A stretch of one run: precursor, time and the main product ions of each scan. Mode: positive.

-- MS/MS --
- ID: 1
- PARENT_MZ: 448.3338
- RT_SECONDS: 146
|mass|Height|
|---|---|
|128.070|4|
|147.117|3|
|156.101|2|
|161.132|11|
|255.208|8|
|256.215|2|
|273.220|22|
|274.223|3|
|383.293|4|
|412.322|2|
|430.331|100|
|431.334|29|
|432.337|4|

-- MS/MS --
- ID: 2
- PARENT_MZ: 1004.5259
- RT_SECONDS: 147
|mass|Height|
|---|---|
|114.088|19|
|115.039|23|
|133.049|34|
|145.049|18|
|163.056|30|
|255.212|49|
|259.085|20|
|273.222|69|
|295.102|37|
|398.343|41|
|416.348|100|
|417.357|30|
|435.279|34|
|578.407|30|
|842.480|21|
|986.538|26|
|987.546|23|
|1002.537|24|

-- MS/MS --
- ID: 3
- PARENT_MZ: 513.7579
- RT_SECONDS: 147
|mass|Height|
|---|---|
|95.047|20|
|97.024|29|
|105.069|16|
|107.083|17|
|115.038|30|
|147.112|23|
|159.125|26|
|161.130|37|
|207.066|20|
|255.212|43|
|261.107|18|
|399.350|17|
|416.354|100|
|417.356|22|
|442.199|40|
|442.696|19|
|504.758|26|
|505.257|17|

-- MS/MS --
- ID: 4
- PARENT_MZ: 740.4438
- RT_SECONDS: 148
|mass|Height|
|---|---|
|114.089|20|
|126.126|8|
|127.037|11|
|145.048|18|
|145.100|6|
|147.115|9|
|161.131|24|
|163.060|13|
|255.211|100|
|256.214|20|
|273.221|19|
|398.340|5|
|416.353|8|
|430.332|7|
|597.323|10|
|722.445|53|
|723.448|25|
|724.452|6|

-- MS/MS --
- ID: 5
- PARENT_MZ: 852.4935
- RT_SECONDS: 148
|mass|Height|
|---|---|
|137.066|53|
|155.067|77|
|177.052|62|
|186.083|52|
|271.147|46|
|337.067|50|
|348.053|45|
|398.354|46|
|430.338|100|
|431.335|64|
|448.347|44|
|460.223|44|
|595.165|63|
|599.082|55|
|622.021|63|
|775.389|44|

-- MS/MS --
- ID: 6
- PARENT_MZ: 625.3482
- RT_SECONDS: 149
|mass|Height|
|---|---|
|331.953|2|
|343.165|2|
|344.172|4|
|393.971|3|
|413.975|2|
|415.972|2|
|455.987|3|
|468.248|11|
|469.251|4|
|475.993|4|
|477.988|6|
|540.005|14|
|541.009|4|
|558.016|5|
|593.331|6|
|594.336|3|
|622.028|100|
|623.032|31|

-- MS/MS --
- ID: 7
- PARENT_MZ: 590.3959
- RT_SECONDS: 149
|mass|Height|
|---|---|
|285.157|4|
|343.165|59|
|344.172|100|
|345.174|9|
|468.247|18|
|469.255|13|
|572.391|3|
|590.403|13|

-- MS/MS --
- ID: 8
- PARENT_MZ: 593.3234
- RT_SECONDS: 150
|mass|Height|
|---|---|
|166.086|3|
|285.160|3|
|343.164|43|
|344.172|100|
|345.178|58|
|346.182|8|
|468.248|16|
|469.256|18|
|470.264|98|
|471.267|19|
|593.332|31|

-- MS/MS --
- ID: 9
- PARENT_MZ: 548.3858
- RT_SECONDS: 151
|mass|Height|
|---|---|
|114.093|2|
|115.038|3|
|145.100|3|
|147.115|2|
|161.113|3|
|161.131|4|
|164.073|2|
|255.210|27|
|256.219|3|
|273.217|2|
|295.107|2|
|399.334|3|
|405.261|4|
|494.005|3|
|530.382|9|
|531.369|2|
|531.407|4|
|548.394|100|

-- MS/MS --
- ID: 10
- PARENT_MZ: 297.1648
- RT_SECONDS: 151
|mass|Height|
|---|---|
|124.073|19|
|126.090|24|
|152.070|19|
|160.075|16|
|166.086|53|
|178.086|40|
|180.101|23|
|198.115|17|
|211.121|39|
|212.129|40|
|213.138|37|
|225.137|43|
|226.141|22|
|270.135|16|
|271.142|26|
|272.151|30|
|285.159|100|
|286.162|31|

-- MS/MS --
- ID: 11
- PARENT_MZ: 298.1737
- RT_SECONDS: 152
|mass|Height|
|---|---|
|124.073|13|
|126.090|25|
|148.075|13|
|152.069|20|
|166.085|40|
|178.084|21|
|180.100|25|
|211.121|25|
|212.130|32|
|213.138|34|
|225.137|29|
|226.143|15|
|227.153|15|
|270.138|14|
|271.142|22|
|272.150|30|
|285.158|100|
|286.163|16|

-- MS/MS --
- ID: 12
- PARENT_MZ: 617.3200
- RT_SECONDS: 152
|mass|Height|
|---|---|
|148.071|25|
|158.094|8|
|190.083|48|
|202.083|77|
|203.085|12|
|281.163|8|
|315.166|37|
|323.170|8|
|325.150|10|
|327.168|38|
|328.169|12|
|367.163|28|
|448.257|13|
|470.266|10|
|492.246|100|
|493.248|31|
|508.210|8|
|540.004|20|

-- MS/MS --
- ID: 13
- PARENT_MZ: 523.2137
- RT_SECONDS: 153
|mass|Height|
|---|---|
|107.048|39|
|108.052|3|
|188.069|12|
|205.094|3|
|234.087|3|
|236.106|30|
|237.110|7|
|250.122|3|
|252.100|8|
|271.145|5|
|272.152|14|
|294.111|100|
|295.114|15|
|311.139|3|
|340.131|4|
|396.232|3|
|400.153|28|
|401.158|9|

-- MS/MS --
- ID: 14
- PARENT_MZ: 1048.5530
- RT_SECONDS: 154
|mass|Height|
|---|---|
|120.081|2|
|123.039|3|
|145.048|4|
|173.083|3|
|203.100|2|
|255.213|2|
|261.064|2|
|353.103|2|
|367.113|2|
|431.357|2|
|432.385|2|
|493.135|2|
|592.422|3|
|595.354|3|
|860.223|2|
|923.690|2|
|1034.565|2|
|1048.566|100|

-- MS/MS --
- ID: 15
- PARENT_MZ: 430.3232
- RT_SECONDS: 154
|mass|Height|
|---|---|
|100.072|6|
|107.084|7|
|110.060|5|
|128.069|100|
|129.070|9|
|147.114|12|
|156.102|10|
|157.104|4|
|159.117|4|
|161.131|34|
|162.131|4|
|173.130|7|
|255.209|25|
|273.219|18|
|274.225|5|
|412.320|9|
|412.351|13|
|413.330|7|

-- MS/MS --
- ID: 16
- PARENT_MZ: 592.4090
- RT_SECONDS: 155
|mass|Height|
|---|---|
|166.085|4|
|180.101|3|
|299.138|5|
|299.175|4|
|300.182|6|
|303.170|2|
|343.164|4|
|344.171|11|
|345.180|60|
|346.182|4|
|466.232|8|
|467.237|3|
|468.246|3|
|469.250|2|
|470.263|100|
|471.267|8|

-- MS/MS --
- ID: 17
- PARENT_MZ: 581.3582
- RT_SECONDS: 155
|mass|Height|
|---|---|
|126.128|6|
|147.119|8|
|161.130|17|
|164.105|6|
|255.210|32|
|256.214|11|
|273.225|8|
|331.200|27|
|435.272|5|
|456.285|61|
|457.289|7|
|560.391|15|
|561.397|12|
|562.395|7|
|578.403|100|
|579.344|10|
|579.404|81|
|581.367|29|

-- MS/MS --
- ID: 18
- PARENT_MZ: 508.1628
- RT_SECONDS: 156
|mass|Height|
|---|---|
|137.067|8|
|227.078|8|
|235.086|8|
|251.079|7|
|255.077|10|
|263.079|13|
|264.083|8|
|265.056|8|
|279.070|13|
|281.091|24|
|291.075|33|
|299.100|19|
|300.103|9|
|309.086|100|
|310.091|19|
|327.097|34|
|490.162|16|
|491.183|8|

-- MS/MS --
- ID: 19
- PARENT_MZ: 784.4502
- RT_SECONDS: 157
|mass|Height|
|---|---|
|114.088|4|
|147.041|3|
|161.134|3|
|175.040|5|
|207.064|64|
|208.067|8|
|255.210|24|
|256.213|7|
|273.220|4|
|307.096|5|
|325.106|21|
|351.085|11|
|369.116|9|
|462.188|6|
|641.330|11|
|766.453|10|
|767.449|7|
|784.459|100|

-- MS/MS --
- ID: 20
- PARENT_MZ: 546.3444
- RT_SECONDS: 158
|mass|Height|
|---|---|
|110.070|30|
|156.076|100|
|157.079|12|
|295.205|2|
|319.241|7|
|337.251|18|
|338.253|3|
|355.261|3|
|446.316|6|
|464.326|2|
|492.322|41|
|493.324|14|
|494.319|2|
|510.331|37|
|511.332|12|
|528.340|30|
|529.346|10|
|546.352|65|

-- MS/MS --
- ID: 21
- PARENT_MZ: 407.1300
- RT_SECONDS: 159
|mass|Height|
|---|---|
|230.036|2|
|258.031|21|
|259.032|3|
|260.029|6|
|286.026|100|
|287.029|15|
|288.023|26|
|318.052|19|
|319.056|3|
|320.051|5|
|346.086|2|
|364.088|3|

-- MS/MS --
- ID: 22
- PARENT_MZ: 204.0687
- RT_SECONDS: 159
|mass|Height|
|---|---|
|139.052|29|
|140.053|31|
|149.015|16|
|151.013|18|
|152.057|36|
|161.019|21|
|166.066|24|
|167.071|100|
|173.930|15|
|177.024|24|
|179.070|19|
|187.029|16|
|189.009|25|
|194.061|27|
|195.067|18|
|196.072|16|
|200.022|19|
|201.006|15|

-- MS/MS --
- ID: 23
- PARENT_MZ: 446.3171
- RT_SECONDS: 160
|mass|Height|
|---|---|
|100.074|6|
|128.069|6|
|140.104|4|
|147.115|5|
|156.101|7|
|161.131|21|
|255.209|10|
|271.206|14|
|272.205|4|
|273.221|28|
|274.222|6|
|287.200|6|
|325.153|5|
|383.293|6|
|428.314|100|
|429.319|28|
|430.329|80|
|431.334|13|

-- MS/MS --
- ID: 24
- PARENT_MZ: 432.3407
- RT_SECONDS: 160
|mass|Height|
|---|---|
|119.084|6|
|123.116|9|
|140.103|8|
|145.095|6|
|147.116|8|
|159.109|10|
|161.132|38|
|162.140|8|
|213.159|10|
|255.212|32|
|273.222|53|
|274.221|26|
|275.227|10|
|385.300|11|
|414.336|100|
|415.335|25|
|430.331|20|
|432.342|39|

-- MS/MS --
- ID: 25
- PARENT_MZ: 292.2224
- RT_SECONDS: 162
|mass|Height|
|---|---|
|103.054|4|
|107.074|9|
|108.078|12|
|120.079|18|
|121.084|5|
|122.092|5|
|134.098|5|
|163.132|6|
|166.080|4|
|168.101|11|
|176.142|11|
|177.155|5|
|190.155|4|
|246.219|17|
|247.222|4|
|274.215|71|
|275.217|22|
|292.225|100|

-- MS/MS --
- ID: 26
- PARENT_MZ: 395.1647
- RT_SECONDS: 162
|mass|Height|
|---|---|
|119.049|4|
|137.057|4|
|147.039|9|
|148.046|6|
|149.095|6|
|151.070|5|
|204.095|5|
|209.074|6|
|243.033|5|
|243.087|100|
|244.091|32|
|245.070|5|
|245.097|10|
|255.069|5|
|259.054|5|
|288.120|20|
|289.129|13|
|291.129|5|

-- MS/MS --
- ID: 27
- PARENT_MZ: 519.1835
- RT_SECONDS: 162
|mass|Height|
|---|---|
|107.048|11|
|180.111|3|
|181.079|4|
|236.108|4|
|261.101|10|
|262.119|5|
|354.147|3|
|365.072|4|
|367.139|9|
|397.186|3|
|400.148|6|
|403.164|3|
|413.134|7|
|416.349|6|
|473.126|3|
|473.182|31|
|474.186|14|
|519.191|100|

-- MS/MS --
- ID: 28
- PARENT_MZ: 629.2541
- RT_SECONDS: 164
|mass|Height|
|---|---|
|107.047|31|
|123.045|8|
|129.098|7|
|236.104|24|
|294.112|85|
|295.113|19|
|311.137|26|
|313.147|8|
|323.138|9|
|342.147|26|
|377.174|9|
|400.156|100|
|401.153|26|
|417.171|16|
|418.183|8|
|489.179|8|
|506.191|25|
|507.193|16|

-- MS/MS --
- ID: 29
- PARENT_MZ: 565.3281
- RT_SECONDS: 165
|mass|Height|
|---|---|
|126.086|10|
|151.034|10|
|255.145|16|
|256.154|8|
|287.177|16|
|299.173|11|
|300.183|13|
|315.169|100|
|316.173|37|
|412.259|25|
|422.243|71|
|423.247|39|
|424.249|13|
|440.250|18|
|441.256|32|
|547.322|23|
|548.331|10|
|563.343|8|

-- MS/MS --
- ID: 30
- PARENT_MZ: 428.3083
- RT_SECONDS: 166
|mass|Height|
|---|---|
|100.075|21|
|121.055|16|
|122.071|17|
|128.068|97|
|145.024|25|
|149.130|18|
|161.127|41|
|177.054|100|
|180.103|23|
|203.074|17|
|213.169|23|
|219.020|18|
|271.204|21|
|272.206|25|
|408.289|26|
|410.307|17|
|412.315|33|
|413.327|16|

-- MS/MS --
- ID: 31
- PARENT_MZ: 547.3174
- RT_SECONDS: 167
|mass|Height|
|---|---|
|180.104|2|
|225.140|6|
|226.140|3|
|255.146|4|
|271.141|8|
|272.149|34|
|273.153|4|
|283.150|3|
|297.159|32|
|298.166|100|
|299.171|24|
|300.172|2|
|379.198|3|
|420.225|3|
|422.242|50|
|423.246|14|
|424.251|4|

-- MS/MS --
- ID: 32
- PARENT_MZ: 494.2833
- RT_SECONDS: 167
|mass|Height|
|---|---|
|161.132|7|
|178.059|6|
|237.095|5|
|256.216|5|
|263.125|5|
|274.226|5|
|346.084|5|
|353.181|6|
|368.327|7|
|369.338|5|
|396.319|15|
|397.331|5|
|398.335|7|
|414.332|100|
|415.339|24|
|416.353|8|
|491.301|5|
|494.287|12|

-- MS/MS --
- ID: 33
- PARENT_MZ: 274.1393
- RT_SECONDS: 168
|mass|Height|
|---|---|
|80.049|7|
|112.074|6|
|115.054|44|
|119.052|5|
|122.065|5|
|123.042|11|
|124.110|5|
|133.063|23|
|134.069|5|
|143.047|23|
|147.043|28|
|151.095|15|
|152.108|7|
|161.056|13|
|171.046|22|
|187.030|5|
|189.054|100|
|190.056|10|

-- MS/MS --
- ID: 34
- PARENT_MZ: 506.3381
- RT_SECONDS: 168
|mass|Height|
|---|---|
|125.058|11|
|149.100|7|
|151.074|16|
|161.129|31|
|163.109|9|
|165.089|22|
|180.097|8|
|255.211|36|
|273.219|100|
|274.227|13|
|287.189|10|
|381.282|10|
|399.287|47|
|400.285|17|
|410.304|12|
|411.309|8|
|428.310|16|
|470.322|20|

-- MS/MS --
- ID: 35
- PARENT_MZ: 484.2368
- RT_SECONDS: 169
|mass|Height|
|---|---|
|123.039|9|
|126.087|12|
|152.067|10|
|164.067|11|
|178.092|10|
|194.090|8|
|202.105|8|
|271.140|9|
|313.151|10|
|329.127|12|
|331.162|79|
|332.164|9|
|341.153|13|
|359.118|7|
|359.159|100|
|360.165|33|
|361.169|8|
|383.349|7|

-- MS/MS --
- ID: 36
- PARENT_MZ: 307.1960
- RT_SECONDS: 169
|mass|Height|
|---|---|
|105.069|6|
|106.066|4|
|108.062|4|
|108.080|4|
|120.081|6|
|122.095|93|
|123.096|9|
|126.090|9|
|127.095|3|
|136.111|4|
|162.095|4|
|164.106|22|
|165.096|6|
|180.103|11|
|182.117|100|
|183.119|11|
|247.183|12|
|248.179|3|

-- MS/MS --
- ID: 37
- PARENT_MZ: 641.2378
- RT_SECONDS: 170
|mass|Height|
|---|---|
|121.063|6|
|145.062|5|
|162.051|7|
|177.053|7|
|201.052|10|
|265.084|13|
|270.116|6|
|293.079|21|
|294.091|6|
|307.096|38|
|323.091|11|
|325.105|100|
|326.104|15|
|351.083|57|
|352.090|15|
|460.166|5|
|462.186|7|
|602.015|8|

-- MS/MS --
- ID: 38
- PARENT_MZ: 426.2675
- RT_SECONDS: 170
|mass|Height|
|---|---|
|121.062|3|
|122.094|9|
|136.110|5|
|150.091|2|
|151.094|4|
|178.085|3|
|180.097|4|
|199.123|3|
|207.096|3|
|213.142|2|
|241.165|4|
|272.152|10|
|285.160|2|
|286.167|2|
|300.181|13|
|301.190|100|
|302.195|21|
|364.170|2|

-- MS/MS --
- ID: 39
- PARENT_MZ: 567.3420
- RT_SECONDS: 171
|mass|Height|
|---|---|
|107.047|13|
|180.094|7|
|184.070|9|
|194.116|6|
|257.165|12|
|285.163|12|
|291.065|27|
|292.064|9|
|299.174|11|
|300.181|38|
|301.179|6|
|365.278|7|
|423.240|11|
|424.258|100|
|425.265|31|
|426.272|7|
|549.340|32|
|550.335|16|

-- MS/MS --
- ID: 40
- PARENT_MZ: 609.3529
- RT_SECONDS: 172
|mass|Height|
|---|---|
|138.088|3|
|166.083|6|
|167.091|3|
|178.085|3|
|180.100|28|
|194.086|4|
|194.117|6|
|357.183|3|
|358.190|6|
|359.196|66|
|360.198|18|
|361.194|3|
|482.144|4|
|484.143|3|
|484.277|100|
|485.282|35|
|486.289|5|
|607.329|3|

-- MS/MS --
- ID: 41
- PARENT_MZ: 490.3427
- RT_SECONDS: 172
|mass|Height|
|---|---|
|135.079|26|
|147.079|11|
|147.116|6|
|149.095|11|
|159.116|4|
|161.131|27|
|163.110|4|
|173.132|4|
|255.210|33|
|256.214|5|
|273.221|100|
|274.224|21|
|383.294|11|
|395.292|7|
|412.319|35|
|413.323|9|
|443.314|18|
|444.318|7|

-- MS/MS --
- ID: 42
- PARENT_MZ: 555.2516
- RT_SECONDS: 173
|mass|Height|
|---|---|
|102.065|5|
|130.106|5|
|136.079|5|
|183.110|6|
|193.083|14|
|194.088|5|
|196.048|8|
|204.085|7|
|213.145|5|
|265.102|7|
|347.115|6|
|374.186|9|
|398.174|5|
|453.228|5|
|495.227|6|
|511.261|6|
|553.285|5|
|555.260|100|

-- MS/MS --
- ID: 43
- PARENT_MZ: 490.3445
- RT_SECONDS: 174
|mass|Height|
|---|---|
|123.078|5|
|135.078|31|
|147.079|15|
|147.116|7|
|149.095|19|
|159.117|5|
|161.130|32|
|162.136|5|
|255.210|39|
|256.213|7|
|273.220|100|
|274.223|21|
|383.293|8|
|395.292|9|
|412.319|34|
|413.321|8|
|443.314|16|
|444.318|4|

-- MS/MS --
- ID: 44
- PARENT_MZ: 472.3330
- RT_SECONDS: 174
|mass|Height|
|---|---|
|135.081|37|
|147.079|15|
|147.116|7|
|149.096|7|
|159.113|13|
|161.096|12|
|161.131|53|
|187.144|7|
|255.210|48|
|257.051|7|
|273.221|100|
|274.216|10|
|315.072|7|
|383.293|11|
|395.294|9|
|412.316|28|
|413.326|8|
|443.316|13|

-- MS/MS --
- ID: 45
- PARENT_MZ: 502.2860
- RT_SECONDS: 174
|mass|Height|
|---|---|
|97.029|4|
|123.038|4|
|180.105|5|
|195.099|4|
|203.142|6|
|225.109|5|
|227.031|4|
|234.115|4|
|341.229|4|
|345.066|4|
|345.143|9|
|346.143|4|
|367.168|4|
|377.168|6|
|382.346|100|
|383.351|29|
|384.357|9|
|502.292|52|

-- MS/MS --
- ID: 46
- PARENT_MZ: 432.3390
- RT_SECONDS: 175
|mass|Height|
|---|---|
|112.073|12|
|161.131|6|
|162.132|2|
|255.210|6|
|273.221|8|
|414.334|100|
|415.338|36|
|416.345|4|

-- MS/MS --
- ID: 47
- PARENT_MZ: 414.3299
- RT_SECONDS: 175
|mass|Height|
|---|---|
|111.121|1|
|112.071|4|
|123.039|1|
|123.083|2|
|133.099|1|
|140.108|1|
|144.077|2|
|145.099|1|
|159.117|1|
|161.132|3|
|162.143|2|
|223.103|2|
|255.210|4|
|271.199|1|
|273.222|6|
|337.214|1|
|398.334|2|
|414.336|100|

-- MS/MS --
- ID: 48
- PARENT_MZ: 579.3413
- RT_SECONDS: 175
|mass|Height|
|---|---|
|126.091|8|
|297.161|12|
|299.174|28|
|300.186|13|
|304.122|11|
|316.118|12|
|408.230|8|
|422.242|85|
|423.249|100|
|424.256|66|
|425.261|10|
|436.175|63|
|437.178|29|
|454.179|13|
|547.326|24|
|548.327|14|
|549.341|14|
|577.393|10|

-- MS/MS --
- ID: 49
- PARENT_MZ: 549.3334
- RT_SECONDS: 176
|mass|Height|
|---|---|
|136.110|3|
|166.085|4|
|257.164|4|
|299.174|100|
|300.179|35|
|301.188|77|
|302.195|14|
|422.241|4|
|423.244|6|
|424.194|2|
|424.258|81|
|425.260|22|
|426.273|67|
|427.276|21|
|428.276|3|
|547.326|5|
|549.340|61|

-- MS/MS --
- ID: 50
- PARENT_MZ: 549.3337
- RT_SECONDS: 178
|mass|Height|
|---|---|
|122.094|2|
|126.090|3|
|166.085|5|
|180.103|3|
|257.163|4|
|299.174|54|
|300.181|84|
|301.189|100|
|302.193|16|
|303.167|2|
|424.258|86|
|425.263|36|
|426.273|67|
|427.277|19|
|428.282|2|

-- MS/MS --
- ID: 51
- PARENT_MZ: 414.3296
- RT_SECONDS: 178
|mass|Height|
|---|---|
|112.074|25|
|161.130|5|
|164.105|2|
|167.012|2|
|208.034|9|
|209.035|6|
|209.065|4|
|222.046|3|
|240.058|3|
|241.063|4|
|250.044|2|
|255.207|8|
|273.222|6|
|297.084|3|
|337.085|3|
|380.117|2|
|398.333|2|
|414.335|100|

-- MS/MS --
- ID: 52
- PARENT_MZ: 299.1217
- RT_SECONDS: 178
|mass|Height|
|---|---|
|105.069|24|
|107.047|100|
|108.052|9|
|132.053|3|
|133.029|3|
|133.063|72|
|134.065|5|
|145.063|48|
|146.070|4|
|149.058|6|
|159.080|9|
|161.062|3|
|220.090|3|
|245.095|8|
|246.103|5|
|247.074|7|
|248.079|5|
|263.106|6|

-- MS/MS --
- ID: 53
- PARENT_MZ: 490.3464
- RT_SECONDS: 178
|mass|Height|
|---|---|
|147.115|17|
|159.116|14|
|161.094|15|
|161.131|48|
|253.193|15|
|255.211|45|
|256.211|12|
|271.206|20|
|273.222|92|
|274.225|20|
|383.290|32|
|412.321|36|
|413.324|13|
|428.310|21|
|430.330|100|
|431.337|25|
|472.341|32|
|490.351|31|

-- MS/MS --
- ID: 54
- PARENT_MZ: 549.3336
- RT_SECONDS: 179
|mass|Height|
|---|---|
|299.174|48|
|300.181|100|
|301.185|19|
|424.258|11|
|425.265|18|
|426.269|5|
|549.342|23|

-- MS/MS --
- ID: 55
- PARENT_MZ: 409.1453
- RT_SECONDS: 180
|mass|Height|
|---|---|
|165.009|34|
|170.058|47|
|176.033|16|
|178.040|15|
|206.036|100|
|208.033|30|
|208.059|87|
|220.051|75|
|222.048|22|
|232.052|19|
|238.062|62|
|240.058|15|
|248.047|27|
|260.046|25|
|288.041|15|
|294.087|31|
|334.083|50|
|377.126|21|

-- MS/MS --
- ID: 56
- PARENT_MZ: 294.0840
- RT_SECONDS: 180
|mass|Height|
|---|---|
|128.051|13|
|129.069|8|
|145.051|7|
|149.013|90|
|150.015|11|
|151.013|17|
|156.081|16|
|159.042|9|
|177.007|7|
|177.029|9|
|185.082|19|
|187.060|8|
|192.058|8|
|220.052|100|
|221.057|13|
|222.050|17|
|225.135|8|
|248.045|21|

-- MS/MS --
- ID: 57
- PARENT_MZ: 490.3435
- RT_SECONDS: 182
|mass|Height|
|---|---|
|121.063|8|
|161.094|6|
|161.131|27|
|165.090|7|
|178.121|6|
|255.210|27|
|256.213|6|
|273.220|69|
|274.223|14|
|383.293|33|
|384.297|10|
|412.319|37|
|413.322|12|
|430.330|100|
|431.333|31|
|472.340|16|
|473.344|6|
|490.350|38|

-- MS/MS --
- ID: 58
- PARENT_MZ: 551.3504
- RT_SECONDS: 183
|mass|Height|
|---|---|
|126.090|2|
|166.085|2|
|180.101|2|
|299.174|9|
|300.182|23|
|301.190|66|
|302.193|13|
|425.265|3|
|426.274|100|
|427.277|28|
|428.280|4|
|549.343|3|
|551.358|41|

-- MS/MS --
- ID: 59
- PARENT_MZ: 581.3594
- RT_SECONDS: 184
|mass|Height|
|---|---|
|257.168|21|
|285.162|16|
|299.177|28|
|300.180|65|
|301.176|11|
|385.126|17|
|422.241|100|
|423.251|68|
|424.256|98|
|425.264|24|
|426.273|9|
|547.323|16|
|549.349|35|
|550.345|27|
|551.349|14|
|578.405|14|
|579.370|10|
|579.410|19|

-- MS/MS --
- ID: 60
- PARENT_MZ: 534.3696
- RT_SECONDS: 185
|mass|Height|
|---|---|
|161.094|7|
|161.131|5|
|165.088|6|
|178.120|9|
|255.211|8|
|281.224|12|
|299.235|38|
|300.238|11|
|317.246|23|
|318.249|5|
|427.320|27|
|428.321|7|
|456.343|27|
|457.350|10|
|474.356|100|
|475.360|33|
|516.367|14|
|517.373|5|

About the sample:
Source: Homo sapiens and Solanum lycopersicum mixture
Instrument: maXis
Study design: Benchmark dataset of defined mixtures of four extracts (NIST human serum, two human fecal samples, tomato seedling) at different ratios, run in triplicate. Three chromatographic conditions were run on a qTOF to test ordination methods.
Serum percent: 0
Material: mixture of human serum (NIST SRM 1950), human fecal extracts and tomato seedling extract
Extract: 70/30 methanol/water, SPE Oasis HLB
Dataset: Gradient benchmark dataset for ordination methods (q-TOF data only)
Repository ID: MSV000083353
